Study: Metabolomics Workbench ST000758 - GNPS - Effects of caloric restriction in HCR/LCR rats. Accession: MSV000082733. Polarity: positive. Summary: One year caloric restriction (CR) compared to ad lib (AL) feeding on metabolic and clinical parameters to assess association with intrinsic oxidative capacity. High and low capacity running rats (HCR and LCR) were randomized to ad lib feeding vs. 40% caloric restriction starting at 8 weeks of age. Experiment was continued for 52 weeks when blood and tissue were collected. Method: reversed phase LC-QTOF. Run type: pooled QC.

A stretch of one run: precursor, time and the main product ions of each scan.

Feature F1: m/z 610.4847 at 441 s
++++ [50-100%]:
369.3500
+++ [20-50%]:
610.4821
++ [5-20%]:
575.4985
+ [0-5%]:
137.1325; 147.1165; 243.2149; 257.2243; 593.5023

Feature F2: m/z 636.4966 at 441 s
++++ [50-100%]:
369.3515
+++ [20-50%]:
601.5088
++ [5-20%]:
338.2755; 619.5167
+ [0-5%]:
135.1154; 147.1173; 161.1342; 215.1764; 243.2112; 251.1298; 337.2745; 339.2858; 600.5072

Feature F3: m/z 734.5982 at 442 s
++++ [50-100%]:
184.0735; 369.3502
++ [5-20%]:
331.1886; 349.2011; 370.3525; 580.5385; 699.5369; 716.5587; 717.5451
+ [0-5%]:
161.1329; 313.1779; 348.2182; 366.2294; 367.3362; 383.3269; 573.4896; 716.5255; 732.2013

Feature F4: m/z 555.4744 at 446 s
++++ [50-100%]:
370.3545
+++ [20-50%]:
369.3509
++ [5-20%]:
538.4302
+ [0-5%]:
147.1172; 161.1316

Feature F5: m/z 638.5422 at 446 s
++++ [50-100%]:
369.3502; 621.3086
+++ [20-50%]:
311.2941; 473.4016; 509.1806; 529.4569; 638.5352
++ [5-20%]:
88.1121; 161.0971; 203.1060; 271.2038; 283.2596; 370.3537; 371.3591; 453.1017; 490.3977; 565.2446; 565.2617

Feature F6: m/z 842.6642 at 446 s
++++ [50-100%]:
842.6556
+++ [20-50%]:
786.5933
++ [5-20%]:
184.0730
+ [0-5%]:
369.3534; 467.3737; 545.3789; 569.3851; 575.4984; 601.5055; 807.6094; 807.6437; 825.6404

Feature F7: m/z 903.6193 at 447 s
++++ [50-100%]:
799.5126; 850.6987; 903.6260
+++ [20-50%]:
219.1745
++ [5-20%]:
362.1698; 564.3438; 581.3466; 686.3779; 742.4448; 743.4476; 816.6356; 868.7072
+ [0-5%]:
249.1845; 307.1158; 346.1765; 363.1774; 632.3309; 798.5024

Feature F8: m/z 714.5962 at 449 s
++++ [50-100%]:
369.3510; 714.5927
+++ [20-50%]:
661.5542; 679.5610
++ [5-20%]:
311.2237; 367.3385; 370.3527; 371.3570
+ [0-5%]:
257.2250; 261.2641; 293.2127; 295.2269; 368.3397; 385.3515; 643.5414; 696.5964; 697.5610; 697.5884

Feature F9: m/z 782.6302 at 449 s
++++ [50-100%]:
184.0738; 397.3835; 764.6456
+++ [20-50%]:
369.3509; 602.5913; 747.5944
++ [5-20%]:
262.2523; 264.2656; 333.2093; 370.3580; 383.3824; 449.2869; 483.3337; 575.5096; 584.5682; 723.4938; 729.5875; 765.5834

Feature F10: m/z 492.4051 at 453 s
++++ [50-100%]:
102.1286; 475.2967
+++ [20-50%]:
307.1064; 363.1693; 419.2342; 492.4031
++ [5-20%]:
60.0829; 251.0443
+ [0-5%]:
251.0580; 363.1916

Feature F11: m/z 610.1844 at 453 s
++++ [50-100%]:
355.0708; 610.1837
++ [5-20%]:
221.0838; 266.9998; 281.0514; 400.9852; 575.5031
+ [0-5%]:
285.0095; 299.0610; 311.2603; 313.2742; 326.9662; 337.2745; 339.2910; 371.0992; 415.0374; 489.0564; 577.1237

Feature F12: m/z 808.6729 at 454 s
++++ [50-100%]:
790.6545
+++ [20-50%]:
184.0729; 628.6011
++ [5-20%]:
88.1134; 262.2512; 264.2682; 369.3489; 535.3716; 535.3972; 577.5202; 603.5430; 610.5857; 625.5212; 749.5161; 773.5872; 773.6265; 791.5856; 791.6164

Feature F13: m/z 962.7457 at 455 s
++++ [50-100%]:
962.7481
++ [5-20%]:
577.5110; 909.7120; 927.7227
+ [0-5%]:
391.2899; 575.4844; 575.5065; 617.5353; 653.4916; 731.5802; 809.6302; 867.6856; 891.6903; 891.7165; 909.7493; 927.6932; 944.7330; 945.6938

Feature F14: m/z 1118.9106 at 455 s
++++ [50-100%]:
369.3524; 1118.9022
+++ [20-50%]:
551.4434; 568.4720
++ [5-20%]:
183.1012; 980.0812
+ [0-5%]:
368.1685; 370.3593; 705.5848; 726.5529; 728.5586; 728.6068; 738.5818; 789.6014; 824.6049; 994.1237; 1068.1624; 1101.7804

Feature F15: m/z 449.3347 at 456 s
++++ [50-100%]:
59.0624; 449.3410
+++ [20-50%]:
419.3105
+ [0-5%]:
162.9453; 368.3437

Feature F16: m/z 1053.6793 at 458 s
++++ [50-100%]:
1053.6852
+++ [20-50%]:
219.1727
++ [5-20%]:
724.3973; 976.7090; 1000.7435; 1036.4749; 1036.6536
+ [0-5%]:
163.1134; 211.1345; 369.3518; 498.2572; 752.4719; 780.4440; 825.5714; 836.5027; 976.7379; 1035.7632; 1036.7014

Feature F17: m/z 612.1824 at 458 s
++++ [50-100%]:
612.1809
+++ [20-50%]:
357.0666
++ [5-20%]:
314.2756; 355.0695; 356.0685; 576.5086; 577.5121
+ [0-5%]:
221.0833; 223.0824; 266.9968; 268.9991; 281.0498; 283.0503; 313.2719; 337.2733; 338.2758; 339.2804; 579.1390

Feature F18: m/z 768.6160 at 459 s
++++ [50-100%]:
369.3513
++ [5-20%]:
184.0732; 383.3694; 575.4999; 719.5415; 719.5657; 727.3685; 733.5274; 733.5507; 733.5838; 751.5869
+ [0-5%]:
147.1168; 161.1315; 367.3289; 370.3502; 397.3865; 686.4308; 715.5502

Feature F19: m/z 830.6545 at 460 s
++++ [50-100%]:
830.6639
++ [5-20%]:
184.0737; 533.3777; 557.3862; 575.5027; 650.6328; 663.4537; 668.6500
+ [0-5%]:
369.3566; 559.4111; 573.5045; 601.5262; 649.6122; 667.6451; 770.5699; 795.6102; 813.6212; 813.6501

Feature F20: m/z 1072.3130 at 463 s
++++ [50-100%]:
1072.3036
++ [5-20%]:
355.0694; 371.1015; 429.0847; 445.1154; 664.4571; 665.4604; 1037.2725
+ [0-5%]:
184.0732; 281.0525; 341.0211; 415.0361; 503.1045; 519.1402; 663.4428; 681.4780; 795.6771; 813.6936

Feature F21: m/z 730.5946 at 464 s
++++ [50-100%]:
369.3524; 730.5920
++ [5-20%]:
339.2911; 392.2919; 695.5720
+ [0-5%]:
147.1148; 161.1339; 247.2520; 257.2242; 273.2593; 287.2727; 327.2131; 345.2348; 670.4689; 677.5454; 688.4879; 713.5722

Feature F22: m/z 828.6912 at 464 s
++++ [50-100%]:
184.0729; 666.6385
+++ [20-50%]:
648.6200
++ [5-20%]:
318.3015; 369.3562; 810.6920; 811.6048; 825.9767
+ [0-5%]:
282.2776; 300.2877; 349.3409; 370.3472; 531.3661; 577.5193; 630.6160; 769.5911; 810.6615

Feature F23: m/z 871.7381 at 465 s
++++ [50-100%]:
813.6841
++ [5-20%]:
184.0731; 871.7307

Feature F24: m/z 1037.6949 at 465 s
++++ [50-100%]:
1037.6998
++ [5-20%]:
219.1762; 728.4271; 834.4837; 890.5312; 933.6287; 946.6078
+ [0-5%]:
217.1600; 381.2432; 672.3757; 778.4060; 834.4625; 835.6649; 928.6122; 933.5839; 946.5696; 1002.6389; 1002.7388

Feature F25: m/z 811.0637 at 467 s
++++ [50-100%]:
184.0727; 751.5788
+++ [20-50%]:
627.5898
++ [5-20%]:
88.1140; 369.3481; 577.5209; 626.5833; 750.5850; 790.6254; 791.6276; 793.6125
+ [0-5%]:
513.3630; 603.5118; 752.5590; 775.6266; 793.6815; 794.6002; 811.0656

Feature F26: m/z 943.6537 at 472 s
++++ [50-100%]:
219.1740; 943.6505
+++ [20-50%]:
799.5129
++ [5-20%]:
362.1699; 564.3416; 632.3339; 743.4451; 782.5099; 890.7064; 908.7065
+ [0-5%]:
217.1588; 320.1257; 346.1759; 426.1675; 576.5045; 688.3962; 826.5262; 926.7143

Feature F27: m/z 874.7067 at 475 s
++++ [50-100%]:
816.6447; 839.6672
+++ [20-50%]:
184.0742; 577.5187; 787.6690; 857.6736
++ [5-20%]:
545.4604; 547.4702; 559.4318; 561.4443; 575.4067; 585.4524; 611.4589; 787.5828; 787.6046; 816.7008; 821.6628; 844.6568

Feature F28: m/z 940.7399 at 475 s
++++ [50-100%]:
550.6250; 575.4984; 905.6913
+++ [20-50%]:
573.4929; 667.4564; 923.7026
++ [5-20%]:
369.3523; 625.4442; 625.4615; 643.4617; 649.4678; 669.4747; 887.6736; 887.7013; 905.7372; 922.7256; 923.6725; 923.7514

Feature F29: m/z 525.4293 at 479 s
++++ [50-100%]:
369.3510
++ [5-20%]:
184.0742; 508.5133
+ [0-5%]:
104.1046; 161.1345; 507.3599

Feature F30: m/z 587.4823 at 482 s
++++ [50-100%]:
369.3525; 552.5048; 587.4809
++ [5-20%]:
147.1185; 161.1346; 313.2730; 314.2802; 367.3425; 370.3370; 370.3540
+ [0-5%]:
183.1151; 203.1838; 219.1301; 243.2133; 257.2231; 259.2402; 287.2727; 570.5017

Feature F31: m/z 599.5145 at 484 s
++++ [50-100%]:
599.5095
++ [5-20%]:
59.0624; 231.1018; 370.3507; 582.5267; 582.5591
+ [0-5%]:
313.2634

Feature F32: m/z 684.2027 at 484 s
++++ [50-100%]:
684.2020
+++ [20-50%]:
341.0181; 429.0881
++ [5-20%]:
221.0841; 355.0704
+ [0-5%]:
147.0657; 207.0320; 225.0419; 266.9989; 281.0514; 295.1038; 299.0624; 324.9864; 359.0280; 400.9830; 445.1197; 475.0004; 489.0586

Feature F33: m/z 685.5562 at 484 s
++++ [50-100%]:
341.0180; 369.3518; 429.0876; 430.0886
+++ [20-50%]:
317.2103; 342.0188; 355.0689; 356.0702; 685.5590
++ [5-20%]:
207.0304; 221.0844; 222.0848; 266.9989; 281.0506; 282.0513; 359.0277; 360.0280; 401.9835

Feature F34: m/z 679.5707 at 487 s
++++ [50-100%]:
369.3497
+++ [20-50%]:
59.0627; 293.2112; 367.3402; 383.3340; 661.5532
++ [5-20%]:
88.1127; 259.2383; 275.1997; 311.2259; 370.3536; 381.3127; 382.2585; 577.5101; 661.6513; 662.5226
+ [0-5%]:
287.2762; 293.1763

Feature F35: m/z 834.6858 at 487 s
++++ [50-100%]:
834.6848
++ [5-20%]:
184.0728
+ [0-5%]:
88.1130; 369.3486; 383.3690; 535.3915; 560.4031; 561.4169; 577.5154; 579.5249; 775.6526; 776.5994; 776.6260; 781.6329; 799.6365; 816.5756; 816.6629; 817.6533

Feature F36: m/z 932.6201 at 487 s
++++ [50-100%]:
879.7339
+++ [20-50%]:
219.1737; 876.5472; 932.6134
++ [5-20%]:
199.0755; 255.1370; 311.2014; 595.4700; 764.4218; 820.4869; 897.7426
+ [0-5%]:
369.3469; 603.5299; 613.4875; 615.4901; 767.6201; 797.6563; 915.7249

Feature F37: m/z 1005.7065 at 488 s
++++ [50-100%]:
932.6122; 1005.7026
+++ [20-50%]:
219.1738; 311.2004; 876.5513
++ [5-20%]:
255.1367; 764.4235; 820.4902; 988.6769
+ [0-5%]:
199.0753; 367.2629; 423.3244; 602.3221; 658.3845; 952.7430

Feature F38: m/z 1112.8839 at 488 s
++++ [50-100%]:
369.3513
+++ [20-50%]:
687.5685; 722.6042
++ [5-20%]:
319.2254; 367.3343; 370.3535; 535.4498; 537.4293; 669.5605; 686.5591; 704.5778; 721.6006
+ [0-5%]:
301.2159; 317.2131; 318.2132; 371.3582; 391.2834; 720.6011

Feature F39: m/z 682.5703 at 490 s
++++ [50-100%]:
369.3517; 682.5739
+++ [20-50%]:
647.5396; 665.4592
++ [5-20%]:
279.1990; 609.3952
+ [0-5%]:
135.1164; 147.1139; 261.1850; 367.3414; 370.3539; 496.2648; 497.2652; 552.3315; 608.4036; 629.5135; 665.5306; 665.5590

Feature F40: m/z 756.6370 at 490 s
++++ [50-100%]:
577.5159
++ [5-20%]:
369.3513
+ [0-5%]:
370.3539; 371.3577; 423.3110; 721.5969

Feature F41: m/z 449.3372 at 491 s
++++ [50-100%]:
59.0638; 449.3412
+ [0-5%]:
59.9473; 184.9334; 419.3412; 428.3412

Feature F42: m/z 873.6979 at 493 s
++++ [50-100%]:
815.6989
+++ [20-50%]:
873.6959
++ [5-20%]:
184.0735
+ [0-5%]:
786.5929

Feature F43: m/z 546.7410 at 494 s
++++ [50-100%]:
367.3352; 529.3679; 529.4623
+++ [20-50%]:
276.1705; 427.3014; 529.4298
++ [5-20%]:
127.1469
+ [0-5%]:
135.1161

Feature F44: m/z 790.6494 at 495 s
++++ [50-100%]:
790.6434
++ [5-20%]:
184.0740; 491.3722; 493.3881; 517.3896; 601.5222; 773.6251
+ [0-5%]:
88.1135; 369.3531; 467.3746; 490.3515; 519.4028; 545.4143; 549.4937; 575.5058; 603.5229; 755.6319; 788.0645

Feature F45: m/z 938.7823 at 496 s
++++ [50-100%]:
391.2840; 548.5035
+++ [20-50%]:
475.4137
++ [5-20%]:
149.0230; 167.0335; 279.1588; 419.3505; 531.4746
+ [0-5%]:
149.0617; 167.0716; 261.1486; 408.3080; 575.5049; 641.4261; 903.7043; 903.7628; 920.7562; 921.7222

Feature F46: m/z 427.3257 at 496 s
++++ [50-100%]:
427.3314
+++ [20-50%]:
418.3244
++ [5-20%]:
118.9191; 162.9448; 264.2680
+ [0-5%]:
180.9618; 240.0291; 315.2643; 324.3235; 376.3863

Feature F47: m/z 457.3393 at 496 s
++++ [50-100%]:
427.3282
++ [5-20%]:
244.1541; 264.2720; 418.3218; 427.8226
+ [0-5%]:
162.9403; 419.3338

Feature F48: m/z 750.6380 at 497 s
++++ [50-100%]:
397.3840; 750.6339
++ [5-20%]:
369.3541; 565.4666; 697.5918; 715.6049
+ [0-5%]:
301.2169; 319.2264; 383.3691; 733.5779

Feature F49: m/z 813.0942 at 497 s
++++ [50-100%]:
632.6275; 794.6887
+++ [20-50%]:
184.0739; 264.2717
++ [5-20%]:
369.3497; 602.6275; 614.6038; 614.6328; 650.6505; 794.7309; 795.6943
+ [0-5%]:
453.3526; 493.3852; 577.5178; 616.6491; 633.6540; 717.5847; 804.5853

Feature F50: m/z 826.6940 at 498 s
++++ [50-100%]:
815.7008
+++ [20-50%]:
184.0740; 575.5068; 778.6124; 809.6298
++ [5-20%]:
527.3713; 529.3909; 553.3884; 601.5218; 654.6127
+ [0-5%]:
369.3431; 505.3835; 555.4109; 632.6389; 808.5800; 815.7557; 816.6827; 816.7137

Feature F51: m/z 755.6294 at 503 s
++++ [50-100%]:
369.3510; 370.3549; 720.5443
++ [5-20%]:
351.2000; 352.2031; 402.3273; 702.5363; 709.5529; 738.5567
+ [0-5%]:
147.1169; 161.1327; 243.2091; 333.1922; 341.2056; 359.2210; 368.3377; 401.3232; 737.5884

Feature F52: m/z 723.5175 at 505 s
++++ [50-100%]:
369.3516; 370.3549
+++ [20-50%]:
688.5743
++ [5-20%]:
301.2161; 538.4338; 670.5623
+ [0-5%]:
161.1316; 302.2201; 319.2285; 320.2300; 368.3400; 536.4554; 537.4319

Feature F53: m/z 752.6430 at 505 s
++++ [50-100%]:
752.6335
+++ [20-50%]:
369.3505; 479.3737
++ [5-20%]:
370.3545; 371.3610; 383.2203; 383.3661; 397.3824; 398.3865; 399.3880; 453.3579; 465.3546; 577.5215; 605.5505; 699.5935; 717.5359; 717.6052; 735.5364

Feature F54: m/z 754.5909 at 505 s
++++ [50-100%]:
369.3518; 754.5916
+++ [20-50%]:
719.5433
+ [0-5%]:
135.1166; 147.1168; 161.1325; 175.1469; 243.2101; 259.2429; 287.2715; 333.2018; 351.2034; 401.3268; 736.5912; 737.5524

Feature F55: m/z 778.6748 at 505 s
++++ [50-100%]:
479.3724; 505.3855
+++ [20-50%]:
369.3501; 603.5309; 743.6247; 761.6276
++ [5-20%]:
349.2208; 370.3533; 371.3590; 481.3867; 577.5179; 718.5593; 743.5593
+ [0-5%]:
397.3815; 477.3646; 491.3637; 683.5417; 761.5961

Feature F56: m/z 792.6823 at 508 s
++++ [50-100%]:
792.6766
+++ [20-50%]:
493.3858
++ [5-20%]:
88.1131; 519.3999; 603.5309
+ [0-5%]:
369.3501; 495.4038; 577.5148; 775.6367; 790.1663

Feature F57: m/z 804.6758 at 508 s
++++ [50-100%]:
804.6676
+++ [20-50%]:
505.3887; 531.4014; 787.6393
++ [5-20%]:
577.5176
+ [0-5%]:
100.1133; 102.1280; 184.0743; 339.2877; 369.3470; 413.2607; 414.2663; 503.3714; 507.3978; 530.3901; 579.5175; 603.5339; 769.6326

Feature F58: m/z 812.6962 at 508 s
++++ [50-100%]:
794.6794; 812.6860
+++ [20-50%]:
264.2691; 632.6308
++ [5-20%]:
184.0728; 369.3533; 614.6182; 650.6537; 752.5986
+ [0-5%]:
185.0749; 370.3524; 511.3934; 602.6152; 616.6304; 671.6230; 750.5243; 777.6635; 792.1460

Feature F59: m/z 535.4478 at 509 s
++++ [50-100%]:
264.2681; 265.2711; 517.5154; 535.4528
+++ [20-50%]:
369.3527
++ [5-20%]:
247.1665; 252.2662; 253.2751; 282.2794; 283.2822; 294.2772; 295.2834; 475.2950; 505.5113; 517.5515
+ [0-5%]:
270.2775; 271.2845; 518.4142

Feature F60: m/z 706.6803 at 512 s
++++ [50-100%]:
369.3522; 370.3554; 706.6827
+++ [20-50%]:
689.5798
++ [5-20%]:
147.1147; 161.1346; 215.1816; 287.2785; 301.2175; 302.2193; 319.2297; 320.2310; 337.2346; 371.3564; 671.6032; 688.5725; 688.6046
+ [0-5%]:
59.0633

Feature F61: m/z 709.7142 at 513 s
++++ [50-100%]:
709.7167
+++ [20-50%]:
369.3548; 370.3551
++ [5-20%]:
88.1128; 323.2138; 381.3546; 382.3517; 604.6017; 649.4115; 692.5802
+ [0-5%]:
135.1225; 147.1193; 175.0904; 264.2766; 293.2084; 341.2309; 604.5842; 707.4474

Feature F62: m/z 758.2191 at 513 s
++++ [50-100%]:
758.2203
+++ [20-50%]:
281.0518; 503.1078
++ [5-20%]:
299.0618; 341.0192; 355.0699; 415.0368; 429.0893
+ [0-5%]:
147.0659; 149.0448; 207.0320; 221.0840; 266.9993; 295.1026; 326.9653; 359.0291; 741.1945; 755.7904

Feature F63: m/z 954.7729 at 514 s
++++ [50-100%]:
954.7710
+++ [20-50%]:
577.5189; 901.7244; 919.7360
++ [5-20%]:
575.5026; 637.4823; 663.4967; 937.7568
+ [0-5%]:
307.2051; 475.3405; 576.5019; 601.5196; 603.5343; 615.5007; 639.4971; 731.5801; 769.6244; 781.6263

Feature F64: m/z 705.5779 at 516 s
++++ [50-100%]:
369.3512; 705.5742
+++ [20-50%]:
337.2363
++ [5-20%]:
370.3545
+ [0-5%]:
135.1173; 147.1162; 161.1312; 243.2090; 287.2750; 301.2157; 319.2276; 688.5628

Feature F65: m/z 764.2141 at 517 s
++++ [50-100%]:
764.2115
++ [5-20%]:
369.3506
+ [0-5%]:
59.0632; 283.0477; 284.0475; 285.0454; 301.2165; 359.0648; 397.3810; 419.0332; 433.0908; 506.1108; 507.1042; 508.0971; 579.5341; 669.5590; 687.5587; 723.5403

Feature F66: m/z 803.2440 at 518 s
++++ [50-100%]:
803.2433
+++ [20-50%]:
413.2661
++ [5-20%]:
59.0626; 184.0731; 375.1817
+ [0-5%]:
60.0637; 102.1258; 357.1624; 357.1762; 369.3552; 384.3722; 393.1935; 552.4998; 672.3872; 785.6060; 785.6440; 786.6295; 801.0004

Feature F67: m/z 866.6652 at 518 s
++++ [50-100%]:
575.5038; 849.6674
+++ [20-50%]:
593.4238
++ [5-20%]:
367.3334; 369.3514; 537.4808; 549.4891; 569.4059; 569.4437; 579.5397; 589.4727; 707.5585; 806.5294; 806.5510; 806.5758; 831.6678; 831.7038
+ [0-5%]:
593.3969

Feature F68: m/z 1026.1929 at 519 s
++++ [50-100%]:
1026.1892
+++ [20-50%]:
905.0630; 993.1320
++ [5-20%]:
728.9155; 742.9672; 816.9939; 1009.1631
+ [0-5%]:
221.0835; 460.9507; 534.9791; 594.9333; 608.9852; 668.9427; 683.0069; 831.0366; 910.7150; 972.7470; 1008.7665

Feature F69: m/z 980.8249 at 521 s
++++ [50-100%]:
603.5307; 927.7394; 945.7504
+++ [20-50%]:
601.5170; 663.4932; 665.5125
++ [5-20%]:
463.3389; 602.5211; 627.5238; 645.4840; 651.5264; 661.4844; 795.6433; 807.6462; 962.8181; 963.7079; 963.7521
+ [0-5%]:
307.2074

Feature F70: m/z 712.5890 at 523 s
++++ [50-100%]:
369.3507; 383.3664
+++ [20-50%]:
677.5842
++ [5-20%]:
295.2261; 645.5580; 663.5677
+ [0-5%]:
135.1155; 147.1165; 149.1320; 161.1316; 175.1488; 203.1802; 243.2086; 257.2277; 277.2138; 287.2747; 343.2430; 367.3317

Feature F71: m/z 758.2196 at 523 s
++++ [50-100%]:
758.2190
++ [5-20%]:
184.0728; 281.0515; 341.0184; 355.0690; 429.0880; 503.1065
+ [0-5%]:
147.0632; 207.0314; 221.0842; 299.0629; 326.9586; 344.9558; 359.0218; 369.3503; 415.0341; 453.5264; 613.8891

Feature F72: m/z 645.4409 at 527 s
++++ [50-100%]:
645.4402
++ [5-20%]:
369.3512
+ [0-5%]:
159.1218; 161.1323; 277.2135; 289.0980; 345.1586; 351.3099; 383.2159; 401.2165; 437.3564; 439.2708; 643.3145

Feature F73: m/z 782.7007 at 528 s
++++ [50-100%]:
782.6985
+++ [20-50%]:
102.1289
++ [5-20%]:
184.0737; 369.3516
+ [0-5%]:
60.0827; 88.1124; 103.1299; 259.2411; 369.1934; 397.3850; 483.3887; 509.3837; 509.4114; 537.4469; 705.5970; 747.5695; 764.6000; 765.5760

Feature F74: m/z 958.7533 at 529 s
++++ [50-100%]:
958.7544
++ [5-20%]:
369.3507; 905.7591; 923.7372; 941.7219
+ [0-5%]:
465.3511; 577.5133; 597.4792; 601.5217; 613.4801; 621.4833; 623.4955; 641.5188; 647.5020; 666.5112; 667.5248; 783.6506; 799.6358
